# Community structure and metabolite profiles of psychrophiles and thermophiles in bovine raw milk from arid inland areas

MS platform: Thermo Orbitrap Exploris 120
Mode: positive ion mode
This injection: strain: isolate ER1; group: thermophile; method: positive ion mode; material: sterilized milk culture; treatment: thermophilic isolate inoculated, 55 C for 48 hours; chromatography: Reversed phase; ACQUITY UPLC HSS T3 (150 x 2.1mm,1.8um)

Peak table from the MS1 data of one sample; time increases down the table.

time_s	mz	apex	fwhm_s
369	257.0997	5.2e4	5
369	425.2141	8.6e4	11
369	223.1693	8.1e4	4
369	693.4462	6.9e4	10
369	878.6986	6.1e4	3
369	723.4912	5.3e4	9
369	271.2269	5.3e4	5
369	424.3627	5.0e4	4
369	110.0083	4.6e4	2
369	425.2897	4.4e4	3
370	350.3417	2.6e5	3
370	368.3526	2.1e5	3
370	320.2561	1.7e5	3
370	887.6593	1.6e5	5
370	708.3954	1.5e5	7
370	109.0223	1.1e5	4
370	270.2430	9.1e4	4
370	298.3108	8.1e4	7
370	595.1564	8.0e4	5
370	507.2960	7.3e4	1
370	315.1956	7.1e4	5
370	414.3808	7.1e4	13
370	655.3159	6.9e4	4
370	368.3890	6.3e4	2
370	564.6437	6.2e4	4
370	124.0392	5.7e4	2
370	879.7448	4.8e4	2
370	280.2636	3.8e5	3
370	507.2276	1.2e5	3
370	338.1391	6.7e4	2
370	385.8347	6.5e4	4
370	326.3781	3.1e5	2
370	529.2096	2.7e5	2
370	883.5451	1.4e5	2
370	299.2581	1.3e5	15
370	293.2111	1.0e5	7
370	299.0618	9.8e4	3
370	114.0166	7.9e4	3
370	919.5862	7.7e4	3
370	125.0840	7.5e4	6
370	350.3056	5.2e4	2
371	335.2198	8.7e4	6
371	263.2369	7.4e4	4
371	201.1638	5.9e4	4
371	297.0826	3.9e5	2
371	224.0632	9.1e4	2
371	693.5243	8.5e4	15
371	800.6153	8.0e4	4
371	225.0607	7.5e4	2
371	512.4157	7.5e4	3
371	392.2876	7.3e4	6
371	265.2527	6.4e4	4
371	892.5837	6.3e4	4
371	305.2092	6.2e4	2
371	614.4836	5.9e4	17
371	356.2794	1.3e5	3
371	441.3729	1.0e5	21
371	894.7234	7.9e4	6
371	746.5670	7.4e4	10
371	719.4604	7.4e4	5
371	538.4443	7.1e4	4
371	385.3486	7.0e4	13
371	304.2998	5.7e4	3
371	357.2794	1.7e5	4
371	541.1208	9.1e4	2
371	392.8427	8.0e4	3
372	386.3267	4.6e5	3
372	414.3946	3.0e5	2
372	298.3471	1.8e5	3
372	415.3972	1.5e5	1
372	780.5510	1.1e5	9
372	556.4418	8.7e4	3
372	956.6274	6.9e4	3
372	198.1854	6.1e4	3
372	200.2010	5.1e4	3
372	309.3267	3.9e5	2
372	915.3827	1.2e5	2
372	123.0917	8.9e4	4
372	277.2161	8.6e4	8
372	262.1801	8.6e4	16
372	129.0659	7.4e4	9
372	354.3373	6.1e4	3
372	730.5374	6.1e4	3
372	703.5754	5.6e4	6
372	604.5385	5.4e4	5
372	292.2999	1.2e5	4
372	213.1136	1.2e5	5
372	910.4310	1.0e5	1
372	186.1853	8.3e4	3
372	281.2475	8.2e4	15
372	334.2749	7.7e4	2
372	155.9747	6.4e4	5
372	129.1022	6.2e4	7
373	424.3768	9.4e4	1
373	896.5640	8.8e4	7
373	482.4050	7.7e4	14
373	407.2331	7.2e4	3
373	163.1118	7.1e4	4
373	546.4881	1.5e5	13
373	100.0135	1.2e5	3
373	215.1254	1.2e5	3
373	101.0623	1.2e5	2
373	782.5676	1.1e5	7
373	418.3359	9.2e4	3
373	313.2737	8.5e4	12
373	687.2015	7.6e4	4
373	383.3303	5.8e4	4
373	407.3466	1.1e5	15
373	570.4579	8.6e4	12
373	719.5400	7.6e4	3
373	109.1012	7.2e4	12
373	376.3138	6.9e4	3
373	407.8472	1.1e5	3
373	371.3160	1.1e5	11
373	301.0755	6.9e4	2
374	251.1491	1.3e5	2
374	345.1305	8.7e4	3
374	603.5339	8.4e4	3
374	113.0345	7.6e4	3
374	269.2114	3.2e5	3
374	866.6655	1.1e5	12
374	457.2047	9.7e4	1
374	411.3621	9.4e4	12
374	183.0804	8.2e4	3
374	258.2788	5.5e4	3
374	251.2006	4.6e5	3
374	293.1360	2.5e5	2
374	141.9834	1.5e5	7
374	430.3892	1.1e5	2
374	272.2587	1.1e5	6
374	181.1224	8.9e4	4
374	656.6182	8.0e4	4
374	285.2988	7.4e4	2
375	325.2376	3.5e5	3
375	307.2271	2.8e5	2
375	369.1822	1.5e5	2
375	272.2945	9.0e4	2
375	347.2189	4.1e5	2
375	391.1651	1.4e5	2
375	414.2393	1.3e5	3
375	398.8421	1.2e5	4
375	652.4981	9.0e4	3
375	289.2163	7.8e4	2
375	221.9938	7.8e4	2
375	209.1536	2.7e5	3
375	127.1117	1.7e5	2
375	857.5138	1.6e5	2
375	109.0223	1.5e5	1
375	328.2250	1.4e5	2
375	398.3861	1.4e5	10
375	397.3188	1.2e5	2
375	116.0706	9.2e4	11
375	331.9162	1.2e5	3
375	355.0695	7.6e4	3
376	302.2686	2.4e5	3
376	482.3333	1.5e5	3
376	836.5396	1.1e5	29
376	574.3939	9.9e4	2
376	293.2116	6.7e4	3
376	354.2847	3.4e5	4
376	986.6453	1.9e5	3
376	359.2410	1.6e5	9
376	386.3634	1.8e5	3
376	762.5978	1.4e5	13
376	919.5857	7.3e4	2
377	360.2901	2.2e5	3
377	872.6872	1.6e5	13
377	385.3330	1.6e5	7
377	440.3175	1.5e5	2
377	115.0753	1.5e5	2
377	721.4766	1.4e5	9
377	533.3588	1.3e5	10
377	178.9907	1.2e5	20
377	546.1563	1.2e5	3
377	526.4315	1.2e5	4
377	381.3425	1.1e5	3
377	342.3735	9.3e4	2
377	123.0916	9.1e4	3
377	394.1653	2.1e5	2
377	468.4414	1.1e5	3
377	418.3356	1.1e5	3
377	382.3162	7.7e4	2
377	104.1069	7.2e4	2
377	702.5075	7.1e4	3
377	113.0960	2.2e5	3
377	383.3673	2.2e5	12
377	963.6609	2.0e5	3
377	101.0625	1.5e5	4
377	395.3671	1.1e5	6
377	877.5998	9.0e4	7
377	229.1992	8.2e4	3
377	115.9640	7.3e4	3
377	127.0389	7.0e4	3
377	852.5579	6.6e4	2
377	985.6430	3.8e5	3
377	263.2368	1.9e5	5
377	449.0973	1.7e5	7
377	487.2976	1.4e5	21
377	888.7532	8.7e4	3
377	414.3806	8.7e4	3
377	693.5243	8.0e4	3
377	310.3105	7.5e4	3
377	231.1238	7.3e4	3
378	322.3185	3.5e5	11
378	320.2562	3.3e5	3
378	382.3675	3.2e5	2
378	896.5639	1.2e5	3
378	894.7237	1.0e5	3
378	780.5523	9.9e4	2
378	215.1253	8.4e4	6
378	165.9910	7.9e4	7
378	429.0889	5.0e5	10
378	564.4626	2.5e5	2
378	787.6686	2.4e5	42
378	197.1536	1.6e5	3
378	564.6441	1.3e5	6
378	693.4460	1.3e5	8
378	964.6639	1.2e5	3
378	892.5832	8.7e4	4
378	602.5221	8.6e4	3
378	372.3472	4.1e5	3
378	675.6758	2.2e5	8
378	351.2527	1.2e5	3
378	242.2842	7.8e4	3
378	219.1743	7.0e4	3
379	391.2453	2.9e5	2
379	369.2639	1.1e5	3
379	814.6368	8.3e4	1
379	224.9886	1.6e5	15
379	698.4811	1.6e5	9
379	123.9643	1.3e5	15
379	512.4148	8.4e4	2
379	145.9854	7.7e4	3
379	235.1694	7.2e4	3
379	255.2318	2.7e5	5
379	407.3461	1.2e5	2
379	717.4439	1.0e5	16
380	398.3403	2.1e5	2
380	471.7066	1.3e5	2
380	221.9939	8.8e4	3
380	530.4647	1.7e5	15
380	782.5678	1.6e5	11
380	700.5001	1.6e5	6
380	237.2213	1.4e5	6
380	100.9423	9.5e4	2
380	102.1277	9.4e4	7
380	603.5339	8.6e4	3
380	399.3480	2.1e5	13
380	394.4040	1.9e5	1
380	931.5469	1.8e5	2
380	354.9323	1.6e5	34
380	509.2785	1.2e5	12
380	687.2016	1.2e5	3
380	226.2167	1.1e5	8
380	448.0997	2.7e5	7
380	835.5329	1.4e5	12
380	240.2321	8.7e4	6
381	816.7022	2.3e5	19
381	112.5196	1.2e5	3
381	800.6160	1.0e5	5
381	159.9692	8.7e4	5
381	385.3482	8.5e4	6
381	702.5091	1.6e5	4
381	280.1627	1.5e5	11
381	537.6163	8.1e4	2
381	532.3553	3.3e5	16
381	541.1208	1.1e5	4
381	570.4579	1.0e5	4
382	327.0784	4.4e5	3
382	303.3046	2.7e5	11
382	888.4552	2.6e5	2
382	761.5869	1.6e5	22
382	268.2636	1.3e5	7
382	191.1432	1.3e5	3
382	946.7782	8.5e4	2
382	212.2009	8.3e4	3
382	355.0697	8.1e4	2
382	339.3179	1.9e5	3
382	254.2482	1.7e5	7
382	342.3736	1.1e5	2
382	437.3737	4.0e5	3
382	309.0755	1.4e5	1
382	125.0841	1.3e5	1
382	956.6259	1.2e5	3
382	186.9564	9.1e4	3
382	189.0808	6.8e4	2
382	459.3558	5.2e5	3
382	844.3114	4.6e5	2
382	338.3765	3.7e5	13
382	408.3523	8.9e4	3
382	323.1462	7.8e4	2
382	129.0656	7.4e4	4
383	871.6620	2.9e5	4
383	369.3513	1.2e5	5
383	251.1641	3.1e5	3
383	237.6607	2.7e5	11
383	217.1473	2.1e5	10
383	677.5220	1.9e5	8
383	438.2662	1.8e5	6
383	896.5634	1.3e5	3
383	431.0858	1.3e5	10
383	262.1800	1.1e5	5
383	374.2664	3.2e5	2
383	340.3933	2.9e5	2
383	241.1775	2.3e5	3
383	219.1955	2.2e5	2
383	130.0498	2.2e5	65
383	101.0626	2.1e5	6
383	219.1380	1.7e5	2
383	788.6689	1.1e5	23
383	722.5779	8.1e4	2
383	248.1698	5.9e4	2
384	111.5218	2.9e5	2
384	145.9855	1.1e5	2
384	356.3891	1.8e5	3
384	398.3398	1.6e5	7
384	714.5039	1.1e5	3
384	381.3425	1.1e5	5
384	814.6354	8.3e4	4
384	282.2794	1.8e5	22
384	399.3596	1.5e5	4
384	425.2140	1.2e5	2
384	496.4202	8.1e4	2
384	279.2318	1.7e5	4
384	116.0706	1.0e5	9
384	732.5527	9.6e4	7
384	192.0841	9.2e4	3
384	123.0916	7.2e4	4
385	529.4615	3.2e5	25
385	638.2148	1.4e5	3
385	332.2591	1.3e5	2
385	385.3331	1.2e5	4
385	533.3584	1.2e5	3
385	512.4157	1.1e5	2
385	150.0265	9.9e4	3
385	487.0916	9.3e4	2
385	785.5877	1.6e5	12
385	897.6862	1.2e5	4
385	482.4055	9.1e4	5
385	238.2166	1.1e5	4
385	817.6503	9.3e4	3
386	363.3735	2.0e5	3
386	409.2008	1.7e5	3
386	552.5065	1.7e5	15
386	158.9613	9.4e4	2
386	262.1799	8.4e4	3
386	289.1538	2.1e5	2
386	468.3852	2.1e5	3
386	112.5192	1.9e5	3
386	101.1739	1.4e5	14
386	888.7529	1.3e5	4
386	427.3572	1.3e5	4
386	250.1778	1.2e5	4
386	103.9556	1.0e5	5
386	919.7378	7.6e4	2
386	475.3456	3.0e5	1
386	547.4712	1.3e5	20
386	399.8498	1.2e5	4
386	468.3120	9.6e4	2
386	355.0697	8.8e4	2
386	221.8956	7.9e4	2
387	319.2249	1.5e5	4
387	412.4147	1.4e5	6
387	423.4184	1.3e5	2
387	509.2780	1.1e5	2
387	211.1092	1.1e5	3
387	197.1171	8.3e4	4
387	101.0624	2.3e5	4
387	802.6889	2.2e5	4
387	418.3314	1.9e5	3
387	810.5997	1.6e5	17
387	676.4957	1.5e5	15
387	537.6158	1.0e5	2
387	866.6688	9.0e4	2
387	330.0980	2.1e5	2
387	685.6526	9.0e4	3
387	296.2582	4.2e5	4
387	318.2405	3.1e5	3
387	182.9618	1.9e5	10
387	274.2740	1.9e5	15
387	222.0980	1.8e5	3
387	297.2425	1.8e5	4
387	717.5245	1.6e5	11
387	687.2008	1.6e5	5
387	350.3422	1.3e5	4
387	244.2635	1.3e5	3
387	541.1219	1.3e5	2
387	658.5093	1.1e5	2
387	721.4762	1.0e5	3
388	271.2269	4.5e5	5
388	651.4798	4.0e5	2
388	230.1400	1.8e5	6
388	614.1812	1.5e5	8
388	272.2300	1.5e5	2
388	244.1905	1.2e5	4
388	797.3262	1.1e5	2
388	231.1240	1.1e5	3
388	213.1136	9.0e4	3
388	704.5203	1.3e5	3
388	408.3523	8.9e4	2
